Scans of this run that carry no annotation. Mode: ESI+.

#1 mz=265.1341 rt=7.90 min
119.0854 999
91.0545 441
117.0722 222
83.0498 201
59.0494 188
79.0538 186
145.0635 177
105.0689 175
107.0839 169
147.0869 167
93.0699 117
145.1032 92
135.0804 91
81.0347 86

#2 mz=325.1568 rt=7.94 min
209.0804 999
191.0705 613
145.0644 389
163.0764 248
147.0802 246
111.0439 179
125.0235 177
119.0852 134
210.0869 134
149.0923 127
192.0717 110
83.0498 104
135.0835 94
109.0685 85

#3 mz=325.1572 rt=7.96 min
209.0800 999
191.0713 533
163.0730 287
147.0824 224
145.0645 188
111.0419 132
125.0237 130
135.0797 125
210.0844 113
119.0860 105
192.0760 79
149.0982 78
83.0507 74
127.0405 72

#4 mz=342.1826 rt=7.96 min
209.0807 999
191.0697 418
210.0830 153
147.0813 119
163.0747 75
145.0651 69
247.1300 64
149.0988 53
125.0237 52
83.0476 42
119.0861 41

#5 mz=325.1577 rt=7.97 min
209.0800 999
191.0697 774
163.0753 285
145.0663 246
147.0809 241
125.0235 189
135.0818 144
210.0817 140
119.0871 124
83.0475 112
192.0729 106
111.0444 100
149.0989 79
117.0710 59

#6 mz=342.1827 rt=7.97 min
209.0806 999
191.0713 292
210.0859 103
163.0752 101
145.0632 90
147.0805 80
149.0945 49
125.0218 46
192.0762 44
119.0877 44

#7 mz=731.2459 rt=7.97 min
427.0999 999
731.2529 812
695.2278 440
713.2359 363
677.2188 340
445.1138 225
409.0992 187
659.2150 183
428.1089 177
714.2437 155
696.2317 136
641.2050 131
149.0972 118
355.0771 111

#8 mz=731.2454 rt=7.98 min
427.1050 999
731.2536 750
713.2468 412
695.2302 289
659.2108 241
677.2280 234
714.2385 229
409.0930 183
445.1153 159
696.2449 152
428.1096 145
629.2116 113
623.2161 96
678.2384 92

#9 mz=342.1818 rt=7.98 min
209.0808 999
191.0708 363
210.0824 137
147.0799 133
163.0739 103
192.0762 72
145.0669 72
125.0236 62
247.1331 61
119.0860 52
135.0823 50
149.0968 49

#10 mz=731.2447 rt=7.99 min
427.1028 999
731.2538 933
713.2441 577
695.2297 463
677.2181 347
428.1048 339
659.2039 248
445.1071 246
409.0962 232
149.0948 218
696.2377 217
714.2483 166
207.0664 106
678.2301 104

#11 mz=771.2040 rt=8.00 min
207.0678 999
427.0974 870
753.2042 295
409.0963 265
428.1064 254
735.1930 206
754.2061 173
445.1156 168
717.1841 156
208.0647 147
547.1584 141
736.1676 125
681.1879 117
687.1680 106

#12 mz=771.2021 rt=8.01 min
207.0650 999
427.1037 782
445.1175 254
753.2062 250
735.1903 207
754.2026 155
717.1902 151
409.1009 150
428.1069 149
208.0694 116
736.1968 93
735.2756 92
511.1276 90
446.1097 86

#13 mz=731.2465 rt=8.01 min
731.2540 999
427.1012 967
713.2444 479
695.2344 393
677.2228 279
696.2397 231
659.2144 223
714.2492 208
428.1070 207
409.0983 190
445.1091 185
149.0959 183
678.2271 125
660.2176 87

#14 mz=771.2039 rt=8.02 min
207.0666 999
427.1034 804
771.2151 436
753.2004 284
445.1045 217
428.1054 202
735.1956 166
754.2167 137
717.1820 121
409.0950 116
511.1346 109
208.0699 92
736.1971 89
547.1499 77

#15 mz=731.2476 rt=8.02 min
427.1003 999
731.2529 986
713.2463 610
695.2313 466
445.1111 335
428.1053 288
714.2450 254
409.0938 220
677.2305 213
659.2078 201
696.2290 181
149.0967 159
678.2279 156
207.0660 103

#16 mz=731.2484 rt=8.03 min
731.2562 999
427.1032 945
713.2418 446
695.2352 421
445.1099 324
677.2286 260
428.1053 256
714.2536 210
409.0918 201
696.2386 176
659.2029 170
207.0651 132
149.0990 124
678.2256 115

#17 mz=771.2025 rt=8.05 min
207.0664 999
427.1031 843
753.1965 395
409.0925 229
735.1860 222
428.1045 216
445.1129 216
754.2074 207
511.1257 150
208.0709 149
681.1710 138
717.1759 123
446.1273 86
687.1732 84

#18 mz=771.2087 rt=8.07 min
207.0640 999
427.1020 603
771.2009 305
753.2018 273
735.1932 182
445.1189 181
428.1064 172
409.0872 161
208.0685 97
754.2196 97
446.1081 95
511.1252 87
735.2803 87
717.1787 86

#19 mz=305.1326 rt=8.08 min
245.1190 999
149.0958 469
105.0688 175
246.1252 147
199.1117 120
200.1112 98
83.0523 94
79.0539 93
162.1045 88
150.0982 83
131.0876 78
161.0982 75
143.0848 66
97.0286 63

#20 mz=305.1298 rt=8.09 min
245.1168 999
149.0958 405
83.0496 212
246.1209 146
161.1011 78
133.0680 76
162.1018 65
159.0769 44

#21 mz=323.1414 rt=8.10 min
245.1178 999
83.0495 528
149.0929 269
246.1230 179
162.1093 114
135.0869 103
119.0850 96
151.0454 96
127.0404 88
79.0525 84
123.0447 84
95.0847 80
227.0958 80
81.0698 79

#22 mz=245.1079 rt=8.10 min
149.0948 999
105.0692 330
91.0542 197
162.1032 183
83.0499 162
150.0981 157
143.0836 142
117.0689 106
131.0862 102
147.0791 101
161.0977 90
142.0751 85
131.0497 75
133.0656 75

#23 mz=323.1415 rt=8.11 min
245.1176 999
83.0492 524
149.1009 281
246.1205 225
161.0574 213
119.0842 158
199.1142 145
148.0856 103
149.0594 101
163.0766 101
227.1094 100
162.1035 97
123.0486 96
161.0977 91

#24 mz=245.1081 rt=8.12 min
149.0951 999
105.0694 263
83.0480 256
162.1021 229
161.0961 176
143.0831 173
147.0793 122
150.1002 112
156.0946 107
91.0547 104
146.0722 102
133.0967 86
157.0980 85
119.0890 83

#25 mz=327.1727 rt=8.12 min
211.0967 999
193.0851 477
165.0911 309
147.0782 250
83.0495 214
119.0844 201
107.0850 130
249.1504 129
212.1091 121
105.0680 112
109.0675 111
93.0704 107
151.0771 103
123.0786 92

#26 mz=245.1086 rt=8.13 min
149.0952 999
83.0489 205
162.1042 199
91.0537 189
105.0712 167
161.0969 158
131.0854 115
119.0845 112
121.0664 106
117.0702 96
150.1009 92
145.0666 85
147.0784 85
157.0997 76

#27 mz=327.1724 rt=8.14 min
211.0969 999
193.0852 320
165.0923 302
151.0755 179
83.0501 146
107.0849 122
249.1497 107
93.0713 99
175.0719 98
147.0794 94
121.1040 86
119.0883 74
137.0946 74
109.0678 69

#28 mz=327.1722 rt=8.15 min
211.0968 999
165.0919 280
193.0865 213
105.0692 177
151.0775 166
119.0851 148
147.0780 146
83.0493 145
212.1038 128
249.1449 107
121.1021 95
194.0864 83
107.0875 79
97.0291 77

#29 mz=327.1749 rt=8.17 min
211.0968 999
193.0879 264
165.0925 196
93.0699 189
147.0790 187
212.0982 180
151.0743 174
83.0496 169
149.1044 126
119.0829 114
249.1421 96
105.0739 94
137.0944 86
107.0880 72

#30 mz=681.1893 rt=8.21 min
207.0638 999
383.0978 207
351.1111 160
527.1381 84
208.0715 72
457.1527 61
435.0901 57
207.1318 56
159.0580 44
277.0754 44

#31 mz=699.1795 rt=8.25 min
331.0805 999
207.0634 744
332.0834 176
369.1238 153
383.1520 124
208.0717 116
219.0956 108
699.1780 105
177.0547 72
355.1287 67
339.1176 54
83.0593 52
145.0441 47
383.0792 44

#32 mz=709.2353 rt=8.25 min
207.0647 999
208.0698 220
137.0616 137
369.1140 118
351.1238 91
291.0927 84
311.1311 84
175.0391 57
217.1110 53
175.0779 52
325.2938 52
163.0762 51
370.2421 50
323.1107 50

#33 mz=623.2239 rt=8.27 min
207.0653 999
149.0958 163
399.1628 119
383.1024 102
208.0703 100
325.1199 81
175.0356 58

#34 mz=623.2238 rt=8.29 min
207.0649 999
149.0953 157
208.0668 124
383.0974 99
325.1270 84
399.1555 72
175.0399 41

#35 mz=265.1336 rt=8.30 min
83.0483 999
81.0331 574
149.0954 231
127.0387 178
121.0607 128
105.0684 122
82.0350 95
84.0542 88
149.0581 88
163.0771 74
93.0700 69
146.0768 68
97.0278 64
145.0689 60

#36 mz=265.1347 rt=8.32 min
83.0491 999
81.0332 694
149.0947 212
127.0385 155
93.0702 86
145.0611 63
135.0778 57
84.0523 57
91.0541 55
107.0842 52
121.0658 49
117.0707 47
119.0869 45

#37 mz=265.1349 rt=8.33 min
83.0488 999
81.0334 802
149.0959 223
127.0408 99
93.0701 70
84.0525 70
121.0657 66
117.0706 61
149.0594 55
135.0799 50
145.0622 50
163.0769 47
119.0863 43
105.0707 40

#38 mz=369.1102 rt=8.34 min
207.0655 999
175.0398 424
208.0730 139
176.0423 116
109.0279 112
147.0450 85
81.0332 85
69.0341 70
137.0602 70
351.0965 69
165.0882 60
177.0597 60
107.1067 59
356.0615 52

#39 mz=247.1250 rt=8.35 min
83.0495 999
149.0954 276
149.0601 175
119.0834 157
131.0863 125
117.0670 104
121.0651 89
91.0590 86
145.0649 86
201.1295 80
183.1162 77
143.0894 75
79.0555 70
147.0827 70

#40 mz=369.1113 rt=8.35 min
207.0662 999
175.0410 488
208.0692 179
119.0523 78
85.0250 75
147.0472 74
176.0408 68
81.0357 63
137.0580 55
177.0489 52
109.0253 51
167.0730 41

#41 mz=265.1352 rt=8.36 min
83.0492 999
81.0334 715
149.0964 203
127.0395 123
117.0698 55
84.0520 54
93.0695 46
105.0709 46
91.0550 44
119.0850 41

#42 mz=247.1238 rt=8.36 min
83.0489 999
149.0946 184
91.0552 179
105.0710 160
117.0694 148
131.0851 120
149.0629 117
145.0627 97
135.0797 81
81.0693 77
119.0861 69
121.0653 67
147.0842 66
97.0275 66

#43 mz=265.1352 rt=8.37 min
83.0490 999
81.0332 704
149.0966 210
127.0390 143
93.0700 54
145.0650 50
119.0859 47
91.0545 46
107.0851 44

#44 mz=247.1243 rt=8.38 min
83.0484 999
149.0955 279
149.0570 133
145.0636 127
91.0542 106
117.0710 94
105.0687 91
93.0691 78
121.0692 75
131.0873 70
81.0704 67
107.0858 63
119.0858 60
143.0870 58

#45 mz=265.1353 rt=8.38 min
83.0491 999
81.0333 679
149.0959 227
127.0386 126
93.0699 56
91.0544 50
117.0700 47
119.0856 47
84.0528 46
145.0649 41
135.0797 40

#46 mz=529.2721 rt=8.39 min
265.1431 999
83.0490 779
209.0806 518
247.1329 236
191.0707 188
266.1467 162
227.0907 128
165.0906 118
163.0742 102
147.0808 91
149.0956 90
219.1397 85
167.1080 77
127.0397 63

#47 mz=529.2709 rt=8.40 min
265.1437 999
83.0491 897
209.0814 497
247.1327 221
191.0698 176
266.1462 162
227.0918 127
165.0915 99
149.0963 93
167.1045 92
147.0814 87
163.0756 84
219.1384 74
127.0397 56

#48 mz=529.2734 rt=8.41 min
265.1428 999
83.0490 903
209.0820 512
247.1326 264
191.0708 180
227.0912 159
149.0967 129
266.1460 123
165.0913 122
163.0736 92
147.0826 90
219.1391 84
167.1070 72
127.0387 67

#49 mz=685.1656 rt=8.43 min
207.0659 999
317.0654 232
208.0678 217
369.1207 171
209.0744 46
175.0428 45

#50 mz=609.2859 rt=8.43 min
325.1269 999
249.1471 416
307.1205 270
207.0614 246
231.1358 228
285.1067 227
151.1124 201
123.1184 166
326.1292 146
163.0760 143
343.1414 143
181.0854 135
165.0904 134
133.1013 133

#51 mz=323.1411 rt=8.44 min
137.0963 999
83.0487 765
81.0333 745
127.0397 355
109.1006 272
149.0957 109
245.1171 105
138.0977 103
107.0828 74
93.0702 71
119.0858 69
110.1033 68
199.1111 61
67.0529 60

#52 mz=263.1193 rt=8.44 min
83.0493 999
81.0333 692
149.0960 268
127.0391 185
117.0703 72
93.0688 58
119.0859 55
107.0847 55
135.0802 52
145.0652 52
105.0695 48
121.0634 46
163.0748 45

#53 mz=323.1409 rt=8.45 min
137.0961 999
83.0492 795
81.0339 766
127.0408 416
109.1016 414
245.1167 259
93.0702 122
138.1010 106
67.0541 104
107.0852 102
99.0434 100
165.0921 86
95.0501 73
84.0545 71

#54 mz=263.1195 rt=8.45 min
83.0496 999
81.0335 819
149.0962 246
127.0402 136
93.0699 78
117.0693 75
119.0840 69
105.0695 66
135.0803 61
91.0543 60
121.0636 59
107.0856 55
131.0862 50
147.0834 49

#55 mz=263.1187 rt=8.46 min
83.0484 999
81.0334 897
149.0958 278
127.0381 144
93.0699 102
107.0856 92
137.0940 90
135.0822 79
119.0862 63
117.0680 60
109.0993 57
91.0546 56
145.0631 56
105.0717 56

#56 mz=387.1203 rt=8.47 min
207.0655 999
175.0388 383
208.0682 124
176.0406 100
147.0440 71
81.0309 42
83.0543 40

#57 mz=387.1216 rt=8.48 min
207.0661 999
175.0388 321
208.0683 173
147.0441 69
176.0445 52

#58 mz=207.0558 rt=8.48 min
91.0554 999
119.0497 699
147.0438 281
132.0193 278
149.0241 225
179.0699 142
65.0392 117
89.0376 110
118.0429 109
136.0512 102
111.0441 97
157.0416 91
108.0612 88
120.0513 85

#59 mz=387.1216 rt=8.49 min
207.0659 999
175.0386 279
208.0688 106
147.0437 72

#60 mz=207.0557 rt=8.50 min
91.0543 999
119.0485 679
147.0440 386
132.0197 219
89.0381 155
149.0222 136
118.0414 107
65.0390 102
92.0571 100
79.0534 95
175.0406 85
81.0336 74
179.0733 70
77.0373 70

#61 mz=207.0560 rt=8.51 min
91.0542 999
119.0487 679
147.0435 374
132.0193 189
149.0231 152
65.0377 136
135.0424 136
81.0329 102
136.0511 102
121.0278 90
179.0717 82
164.0478 76
92.0572 75
120.0534 75

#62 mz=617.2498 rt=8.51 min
207.0656 999
231.1378 244
134.1088 139
133.1012 120
208.0691 93
369.1171 72
175.0392 64
189.0914 45

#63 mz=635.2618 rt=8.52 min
207.0650 999
369.1173 184
208.0671 120
231.1383 55
249.1473 53
370.1206 44

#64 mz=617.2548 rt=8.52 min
207.0647 999
231.1390 239
134.1085 124
208.0679 113
133.1010 108
369.1166 66
175.0438 50
232.1430 45

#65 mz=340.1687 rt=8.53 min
209.0809 999
191.0698 549
145.0642 269
163.0769 259
147.0790 232
83.0487 200
125.0256 182
111.0437 164
135.0796 135
210.0854 121
119.0844 100
127.0381 100
192.0739 80
137.0947 68

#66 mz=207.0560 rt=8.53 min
91.0551 999
119.0482 648
147.0436 392
81.0323 282
132.0215 224
149.0215 203
117.0685 190
65.0390 159
111.0435 140
83.0486 133
164.0469 111
89.0386 106
118.0409 93
179.0688 90

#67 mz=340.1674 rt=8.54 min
209.0802 999
191.0698 689
147.0807 357
145.0653 286
83.0490 272
163.0752 237
125.0230 182
111.0425 169
135.0829 118
210.0902 113
119.0856 89
81.0331 75
117.0685 71
127.0401 70

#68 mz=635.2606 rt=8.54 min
207.0649 999
369.1173 182
208.0685 153
370.1219 47
249.1525 44

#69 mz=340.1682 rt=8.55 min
209.0801 999
191.0702 619
83.0488 402
163.0750 195
147.0816 192
145.0633 191
125.0248 166
111.0433 161
210.0830 158
135.0791 115
119.0847 99
127.0394 88
192.0716 82
173.0611 48

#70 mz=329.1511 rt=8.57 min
149.0955 999
121.1025 249
111.0466 214
93.0677 208
81.0684 125
93.0326 123
109.0280 113
150.1001 99
85.0308 98
83.0476 87
167.1037 79
122.1053 74
79.0510 70
69.0326 67

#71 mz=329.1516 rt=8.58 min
149.0968 999
121.1009 278
81.0700 233
93.0703 226
85.0265 202
79.0549 167
167.1042 121
111.0454 102
150.1028 92
81.0317 75
109.0291 54
69.0318 50
97.0270 47
99.0439 41

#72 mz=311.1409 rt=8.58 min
149.0962 999
93.0697 530
121.1006 453
79.0546 414
85.0291 146
150.1037 145
167.1080 134
81.0346 100
69.0336 79
111.0462 76
93.0345 75
91.0536 66
97.0311 53
125.0344 46

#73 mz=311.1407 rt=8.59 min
149.0966 999
93.0697 673
121.1026 334
79.0539 240
150.0980 160
81.0323 123
85.0265 109
167.1068 107
109.0290 104
97.0300 91
111.0433 91
131.0850 82
91.0532 76
105.0696 76

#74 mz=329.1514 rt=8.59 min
149.0961 999
121.1018 411
93.0722 230
150.0980 172
85.0283 166
111.0438 159
81.0697 156
167.1064 139
79.0555 103
69.0327 69
293.1409 69
93.0351 67
97.0297 56
95.0857 52

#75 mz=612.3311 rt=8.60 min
311.1503 999
329.1569 764
167.1062 454
149.0964 359
249.1485 340
151.1119 231
312.1536 201
231.1384 182
207.0657 168
330.1650 124
81.0699 120
123.1174 105
293.1307 104
145.1011 103

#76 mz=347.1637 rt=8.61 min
149.0970 999
81.0701 233
121.1035 169
167.1084 140
85.0291 107
111.0415 90
293.1378 85
150.1015 82
93.0683 74
168.1074 62
127.0350 54
139.1113 54
122.1055 52
79.0551 51

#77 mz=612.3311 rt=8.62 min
311.1472 999
329.1601 510
249.1505 376
167.1048 273
149.0962 273
312.1522 160
151.1133 149
207.0680 135
123.1186 125
231.1384 121
109.0986 97
330.1617 90
293.1427 76
250.1545 75

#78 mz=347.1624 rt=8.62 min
149.0961 999
167.1088 234
81.0698 194
121.1008 191
93.0704 135
85.0275 99
150.0985 86
111.0469 84
83.0477 82
293.1345 75
81.0349 52
165.1226 51
109.0290 47
93.0322 46

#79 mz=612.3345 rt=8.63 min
311.1489 999
329.1604 612
167.1075 467
149.0962 397
249.1488 329
231.1366 257
312.1490 245
207.0627 203
151.1095 189
81.0703 149
165.0936 144
330.1579 143
123.1162 117
191.1047 111

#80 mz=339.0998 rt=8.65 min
83.0482 999
209.0817 687
191.0696 517
163.0728 295
125.0251 203
147.0803 157
119.0852 129
145.0657 127
177.0581 110
135.0837 103
111.0426 87
127.0400 74
210.0867 69
84.0506 68

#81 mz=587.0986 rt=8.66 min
345.0957 999
177.0558 363
346.1000 213
207.0640 109
231.1370 82
178.0553 71
127.0357 68
83.0474 67
181.0483 67
339.1240 66
265.1476 59
259.1127 58
157.0989 54
199.1486 52

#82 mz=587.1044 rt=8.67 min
345.0986 999
177.0521 297
207.0624 181
346.1062 180
83.0508 115
231.1344 93
178.0544 61
123.0547 54
247.1328 54
349.1453 54
347.1553 53
345.2962 47
347.1076 43
145.0314 42

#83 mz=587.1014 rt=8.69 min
345.0973 999
346.0998 205
207.0646 145
177.0546 137
83.0504 96
134.1163 62
249.2096 58
133.0960 57
145.1410 55
265.1463 53
247.1275 49
498.1751 44

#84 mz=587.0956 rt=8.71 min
345.0970 999
207.0724 135
346.1201 129
247.1733 81
177.0504 80
109.0759 71
219.1343 66
217.1198 61
146.0798 57
147.0474 57
211.1360 52
231.1268 51
280.1260 51

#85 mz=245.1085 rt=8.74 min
149.0952 999
105.0719 244
83.0486 227
91.0533 173
162.1046 171
143.0827 160
107.0854 145
150.0981 139
128.0600 122
159.0804 120
129.0700 115
133.0615 115
121.0646 114
93.0688 111

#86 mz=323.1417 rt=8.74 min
245.1163 999
83.0485 719
149.0955 340
246.1196 196
111.0441 134
199.1111 128
133.0649 104
105.0702 94
95.0852 81
81.0340 77
145.0638 76
97.0269 75
161.0629 75
207.0641 68

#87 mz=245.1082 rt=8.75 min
149.0959 999
105.0697 225
83.0495 206
91.0527 173
162.1059 152
150.1006 127
143.0851 121
129.0727 115
121.0641 111
158.1004 107
161.0995 106
142.0767 101
141.0692 85
93.0716 84

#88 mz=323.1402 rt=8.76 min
245.1164 999
83.0490 800
149.0954 372
246.1187 164
111.0442 120
81.0331 107
171.1174 80
105.0717 75
227.1044 74
137.0961 70
133.0646 69
161.0594 61
107.0846 61
136.0875 58

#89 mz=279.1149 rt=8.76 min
83.0485 999
123.0802 244
195.0607 199
79.0544 181
123.0107 160
177.0602 149
133.0635 127
135.0786 121
121.0640 115
131.0541 115
91.0572 110
149.0546 110
145.1085 105
105.0701 97

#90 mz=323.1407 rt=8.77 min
245.1172 999
83.0493 993
149.0968 350
246.1205 185
81.0344 141
111.0444 130
199.1133 113
133.0637 106
161.0592 94
127.0388 86
227.1071 84
137.0958 82
109.0998 81
105.0697 80

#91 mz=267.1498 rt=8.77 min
83.0499 999
105.0685 300
151.0735 178
119.0853 175
109.0998 153
133.0633 136
91.0556 115
93.0691 114
107.0862 100
84.0500 95
95.0846 90
99.0901 80
113.0617 78
79.0559 72

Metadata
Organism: Eremophila campanulata
Mass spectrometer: micrOTOF-Q II
Preparation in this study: Leaf material extracted (weight normalised), 50% acetonitrile extract, LC-MS/MS on micrOTOF-Q II, used for feature-based molecular networking.
Setting: eremean
Material: leaf extract
Phylogenetic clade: h10
Data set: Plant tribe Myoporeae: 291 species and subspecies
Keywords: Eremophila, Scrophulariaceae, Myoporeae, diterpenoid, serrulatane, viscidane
